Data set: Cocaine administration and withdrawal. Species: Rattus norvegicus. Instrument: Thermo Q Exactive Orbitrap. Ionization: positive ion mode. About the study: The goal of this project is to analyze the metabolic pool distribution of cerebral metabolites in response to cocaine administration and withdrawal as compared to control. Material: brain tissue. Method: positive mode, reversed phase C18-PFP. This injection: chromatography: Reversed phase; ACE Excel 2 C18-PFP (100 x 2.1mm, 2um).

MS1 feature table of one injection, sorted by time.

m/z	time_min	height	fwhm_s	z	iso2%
269.4	3.45	3.4e4	2	-	-
611.8	3.45	3.2e4	3	-	-
728.6	3.45	3.2e4	3	-	-
813.3	3.45	3.2e4	3	-	-
832.7	3.45	3.1e4	3	-	-
719.9	3.45	3.0e4	5	-	-
536.8	3.45	3.0e4	2	-	-
827.6	3.45	2.9e4	4	-	-
296.1	3.45	2.8e4	5	-	-
790.8	3.45	2.7e4	3	-	-
136.2	3.46	9.7e4	4	-	-
602.9	3.46	9.0e4	3	-	-
376.3	3.46	8.4e4	3	-	-
827.2	3.46	8.4e4	4	-	-
202.2	3.46	7.8e4	3	-	-
298.0	3.46	7.7e4	4	-	-
315.0	3.46	7.7e4	5	-	-
775.6	3.46	7.4e4	3	1	-
606.8	3.46	6.6e4	3	-	-
330.8	3.46	6.4e4	2	-	-
658.4	3.46	6.1e4	2	-	-
134.3	3.46	5.9e4	4	-	-
774.6	3.46	5.8e4	2	-	-
736.6	3.46	5.3e4	3	-	-
691.5	3.46	5.2e4	2	-	-
654.3	3.46	5.2e4	2	-	-
986.3	3.46	4.7e4	1	-	-
592.9	3.46	4.6e4	3	-	-
785.5	3.46	4.1e4	2	1	-
468.6	3.46	4.1e4	5	-	-
467.6	3.46	4.0e4	3	-	-
256.1	3.46	3.5e4	5	-	-
796.4	3.46	3.4e4	2	-	-
750.2	3.46	3.4e4	2	-	-
436.9	3.46	3.3e4	3	-	-
864.1	3.46	3.2e4	5	-	-
865.2	3.46	3.1e4	4	-	-
703.0	3.46	2.9e4	2	-	-
874.2	3.46	2.9e4	8	-	-
826.3	3.46	2.9e4	2	-	-
564.1	3.46	2.8e4	3	-	-
317.2	3.46	2.8e4	1	-	-
250.0	3.47	9.8e4	2	-	-
179.3	3.47	8.6e4	3	-	-
758.8	3.47	4.9e4	2	-	-
215.2	3.47	4.1e4	4	-	-
956.4	3.47	3.9e4	4	-	-
375.2	3.47	3.6e4	2	-	-
311.2	3.47	3.6e4	5	-	-
239.2	3.47	3.2e4	5	-	-
770.4	3.47	2.9e4	5	-	-
743.9	3.47	2.9e4	5	-	-
793.1	3.47	2.9e4	5	-	-
829.3	3.47	2.7e4	9	-	-
926.8	3.47	2.6e4	6	-	-
255.1	3.47	7.3e4	2	-	-
876.1	3.47	5.5e4	2	-	-
609.6	3.47	3.2e4	4	-	-
238.1	3.48	1.1e5	3	-	-
588.5	3.48	6.4e4	3	-	-
919.7	3.48	3.7e4	5	-	-
394.0	3.48	3.6e4	2	-	-
289.1	3.48	3.5e4	2	-	-
214.0	3.49	7.2e4	3	-	-
117.2	3.49	4.5e4	7	-	-
213.0	3.50	4.1e4	8	-	-
211.1	3.50	3.3e4	11	-	-
350.3	3.50	2.9e4	2	-	-
140.2	3.50	2.9e4	2	-	-
860.1	3.50	2.7e4	7	-	-
260.0	3.50	5.5e4	4	1	-
329.9	3.50	4.4e4	7	-	-
188.0	3.50	4.1e4	7	-	-
859.4	3.50	2.8e4	2	-	-
218.0	3.51	6.2e4	5	-	-
631.1	3.52	8.6e4	2	-	-
696.4	3.52	8.6e4	2	1	-
390.3	3.52	7.6e4	2	1	-
348.6	3.52	6.5e4	3	1	-
686.2	3.52	3.2e4	4	-	-
687.8	3.52	3.1e4	3	-	-
824.5	3.52	7.0e4	4	-	-
360.1	3.52	4.9e4	3	-	-
340.3	3.52	4.7e4	2	1	-
970.2	3.52	3.7e4	4	-	-
388.4	3.52	3.0e4	3	-	-
399.2	3.54	4.3e4	2	-	-
416.3	3.54	3.6e4	3	1	-
287.2	3.54	3.3e4	3	-	-
808.4	3.54	3.1e4	3	1	-
224.1	3.54	4.1e4	10	-	-
811.0	3.54	4.1e4	2	1	-
208.1	3.54	4.0e4	4	-	-
814.4	3.54	3.1e4	2	-	-
344.2	3.55	4.3e4	3	-	-
343.2	3.56	6.7e4	3	-	-
306.2	3.56	4.5e4	3	1	-
892.4	3.56	3.4e4	5	-	-
767.5	3.56	3.0e4	4	-	-
923.9	3.56	2.8e4	4	1	-
